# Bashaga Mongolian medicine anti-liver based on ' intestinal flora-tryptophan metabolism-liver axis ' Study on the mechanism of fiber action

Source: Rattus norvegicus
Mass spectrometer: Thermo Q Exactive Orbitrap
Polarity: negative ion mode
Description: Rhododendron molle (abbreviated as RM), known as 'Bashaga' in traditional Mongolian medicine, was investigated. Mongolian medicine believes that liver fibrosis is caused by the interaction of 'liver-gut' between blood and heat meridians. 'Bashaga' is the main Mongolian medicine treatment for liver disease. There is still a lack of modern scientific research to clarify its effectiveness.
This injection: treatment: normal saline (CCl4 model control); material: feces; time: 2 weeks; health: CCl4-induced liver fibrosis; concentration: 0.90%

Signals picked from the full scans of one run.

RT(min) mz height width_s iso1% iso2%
3.64 569.2032 2.4e5 17 - -
3.64 483.2368 2.4e5 9 - -
3.64 525.3072 2.3e5 32 - -
3.64 337.1658 2.2e5 21 - -
3.64 413.1639 2.2e5 43 - -
3.64 461.3233 2.1e5 13 - -
3.64 438.2710 2.0e5 24 - -
3.64 343.1762 2.0e5 21 - -
3.64 473.1854 2.0e5 26 - -
3.64 435.2056 1.9e5 30 - -
3.64 455.1744 1.9e5 28 - -
3.64 395.2084 1.9e5 24 - -
3.64 450.2349 1.8e5 24 - -
3.64 373.1300 1.7e5 21 - -
3.64 507.2966 1.6e5 39 - -
3.64 437.2543 1.6e5 32 - -
3.64 537.3073 1.6e5 32 - -
3.64 567.3532 1.5e5 30 - -
3.64 197.1176 1.4e5 9 - -
3.64 369.1919 1.4e5 21 - -
3.64 541.3384 1.4e5 21 - -
3.64 407.2081 1.4e5 43 - -
3.64 417.1954 1.4e5 41 - -
3.64 377.1617 1.4e5 26 - -
3.64 553.1716 1.4e5 13 - -
3.64 643.3338 1.3e5 17 - -
3.64 228.0745 1.3e5 28 - -
3.64 543.2633 1.3e5 39 - -
3.64 499.3278 1.3e5 9 - -
3.64 501.2165 1.2e5 36 - -
3.64 486.2710 1.1e5 11 - -
3.64 399.1478 1.1e5 13 - -
3.64 331.2126 1.0e5 17 - -
3.64 603.3204 1.0e5 34 - -
3.64 371.1160 9.4e4 26 - -
3.64 355.2126 9.0e4 74 - -
3.67 409.2229 4.8e5 17 25 -
3.67 599.2137 4.2e5 11 33 -
3.67 331.1552 4.2e5 9 - -
3.67 419.0808 4.1e5 11 - -
3.67 615.2447 3.5e5 13 32 -
3.67 515.3124 3.3e5 9 33 -
3.67 423.2965 2.8e5 11 - -
3.67 482.2609 2.4e5 11 - -
3.67 431.2293 2.3e5 28 - -
3.67 445.2265 1.8e5 11 - -
3.67 433.2444 1.7e5 24 - -
3.67 451.2004 1.7e5 36 - -
3.67 257.1758 1.5e5 19 - -
3.67 371.1713 1.2e5 32 - -
3.67 353.1971 1.2e5 34 - -
3.67 353.1607 1.1e5 22 - -
3.71 155.1068 4.8e5 9 - -
3.71 391.2706 4.6e5 13 - -
3.71 313.1083 4.6e5 17 - -
3.71 376.1040 4.4e5 9 - -
3.71 385.1328 3.7e5 11 - -
3.71 377.2911 3.0e5 9 - -
3.71 637.2762 2.7e5 13 - -
3.71 537.3433 2.6e5 22 - -
3.71 457.1902 1.8e5 19 - -
3.71 329.1970 1.7e5 34 - -
3.71 777.2393 1.5e5 11 - -
3.71 555.2633 1.1e5 32 - -
3.74 430.2268 4.0e5 17 - -
3.74 689.2857 3.4e5 9 - -
3.74 569.2788 3.0e5 13 - -
3.74 407.3004 2.9e5 11 - -
3.74 627.2080 2.7e5 9 - -
3.74 429.2522 2.5e5 13 - -
3.74 555.2245 2.2e5 15 - -
3.74 605.2985 2.1e5 15 - -
3.74 408.1771 1.8e5 22 - -
3.74 521.3332 1.1e5 9 - -
3.74 325.1657 9.6e4 32 - -
3.74 445.2007 8.8e4 19 - -
3.78 479.3015 4.3e5 28 36 -
3.78 341.1969 4.3e5 32 - -
3.78 509.3119 3.2e5 34 - -
3.78 144.0444 3.2e5 11 - -
3.78 363.2384 3.0e5 11 - -
3.78 351.2177 2.9e5 74 - -
3.78 255.1601 2.6e5 28 - -
3.78 505.3174 2.3e5 19 - -
3.78 597.1980 2.3e5 11 - -
3.78 541.2462 1.9e5 19 - -
3.78 309.1344 1.5e5 24 - -
3.78 549.3071 1.1e5 15 - -
3.78 539.3587 1.0e5 39 - -
3.78 236.0721 9.0e4 26 - -
3.82 139.1117 4.6e5 9 - -
3.82 401.2544 3.4e5 13 - -
3.82 490.3257 3.3e5 22 - -
3.82 316.1350 3.0e5 17 35 -
3.82 257.0818 2.8e5 9 - -
3.82 267.1238 2.8e5 13 - -
3.82 631.2394 2.5e5 21 - -
3.82 411.2047 2.3e5 15 - -
3.82 558.3101 2.1e5 11 - -
3.82 183.1019 1.9e5 11 - -
3.82 136.8620 1.8e5 41 - -
3.82 385.1873 1.7e5 13 - -
3.82 468.2684 1.5e5 19 - -
3.82 436.2554 1.2e5 34 - -
3.82 323.1247 1.1e5 13 - -
3.85 269.1758 4.3e5 13 - -
3.85 413.2570 3.9e5 11 - -
3.85 607.3135 3.9e5 11 - -
3.85 369.2283 3.5e5 67 - -
3.85 583.2944 2.7e5 15 - -
3.85 469.2632 2.6e5 11 - -
3.85 295.1550 1.6e5 43 - -
3.85 371.2074 1.3e5 49 - -
3.85 407.2444 9.4e4 22 - -
3.89 629.2603 5.0e5 9 - -
3.89 643.2392 3.5e5 13 - -
3.89 393.2283 3.0e5 41 22 -
3.89 325.2020 3.0e5 41 - -
3.89 877.3659 2.3e5 11 51 -
3.89 239.0922 2.3e5 13 - -
3.89 542.3158 2.1e5 19 - -
3.89 477.2859 1.9e5 43 - -
3.89 553.2091 1.9e5 15 44 -
3.89 399.1846 1.6e5 6 - -
3.89 303.1716 1.5e5 9 - -
3.89 519.3162 1.4e5 15 - -
3.89 940.3630 1.3e5 15 - -
3.89 565.2470 1.1e5 11 - -
3.89 393.2648 9.8e4 13 - -
3.89 499.3277 7.0e4 17 - -
3.92 613.2289 4.4e5 13 43 102
3.92 569.3151 4.0e5 11 - -
3.92 403.2489 3.1e5 37 27 -
3.92 387.2028 2.4e5 11 - -
3.92 213.1127 2.4e5 13 - -
3.92 539.2683 1.1e5 43 - -
3.92 421.2253 1.0e5 17 - -
3.96 611.3447 3.1e5 15 44 -
3.96 466.2659 2.8e5 9 - -
3.96 449.2544 2.5e5 15 - -
3.96 379.1766 1.9e5 36 - -
3.96 379.2491 1.5e5 24 - -
3.96 491.2636 1.5e5 9 - -
3.96 486.2702 1.4e5 13 - -
3.96 465.2495 1.1e5 17 - -
3.96 401.2332 1.0e5 17 - -
3.96 309.1708 9.5e4 30 - -
3.96 341.1031 9.2e4 17 - -
3.96 395.2916 8.4e4 13 - -
3.96 441.2974 7.7e4 9 - -
3.96 434.2395 6.5e4 28 - -
4.00 583.2187 5.0e5 9 30 -
4.00 285.1133 4.9e5 9 - -
4.00 491.3018 2.9e5 32 - -
4.00 646.2138 2.7e5 9 - -
4.00 347.1513 2.5e5 17 - -
4.00 419.2439 2.4e5 37 24 -
4.00 435.2749 2.3e5 13 - -
4.00 467.2318 2.2e5 11 - -
4.00 251.1290 2.1e5 17 - -
4.00 399.1474 2.1e5 11 - -
4.00 551.3591 2.0e5 41 - -
4.00 433.2591 1.7e5 24 - -
4.00 525.3435 1.5e5 45 - -
4.00 641.2241 1.4e5 9 - -
4.00 373.2231 1.4e5 26 - -
4.00 481.2802 1.0e5 24 - -
4.00 421.1871 8.8e4 9 - -
4.00 307.1551 7.0e4 15 - -
4.00 425.2547 6.2e4 24 - -
4.00 160.0394 6.1e4 15 - -
4.00 538.3468 5.7e4 11 - -
4.03 293.1395 3.2e5 11 - -
4.03 429.1944 2.4e5 11 - -
4.03 473.3272 2.4e5 9 - -
4.03 473.0728 2.4e5 6 - -
4.03 273.0769 2.3e5 9 - -
4.03 569.2397 2.3e5 9 - -
4.03 555.2988 1.8e5 22 - -
4.03 374.2629 1.2e5 26 - -
4.03 595.1818 1.2e5 9 - -
4.03 486.2249 1.1e5 26 - -
4.03 465.2244 8.2e4 11 - -
4.03 244.0696 5.6e4 11 - -
4.07 361.2862 4.1e5 9 - -
4.07 553.3193 3.8e5 9 - -
4.07 523.3274 3.6e5 35 42 -
4.07 279.1602 3.1e5 9 - -
4.07 225.1128 3.0e5 13 - -
4.07 537.1768 2.7e5 9 - -
4.07 271.0613 2.0e5 9 - -
4.07 553.3391 1.7e5 11 - -
4.07 395.2439 1.5e5 56 - -
4.07 311.1865 1.2e5 19 - -
4.07 131.0702 1.1e5 15 - -
4.07 459.2750 1.1e5 22 - -
4.07 374.1048 1.0e5 24 - -
4.07 449.2909 7.8e4 39 - -
4.07 501.2857 7.2e4 24 - -
4.07 447.2757 6.8e4 26 - -
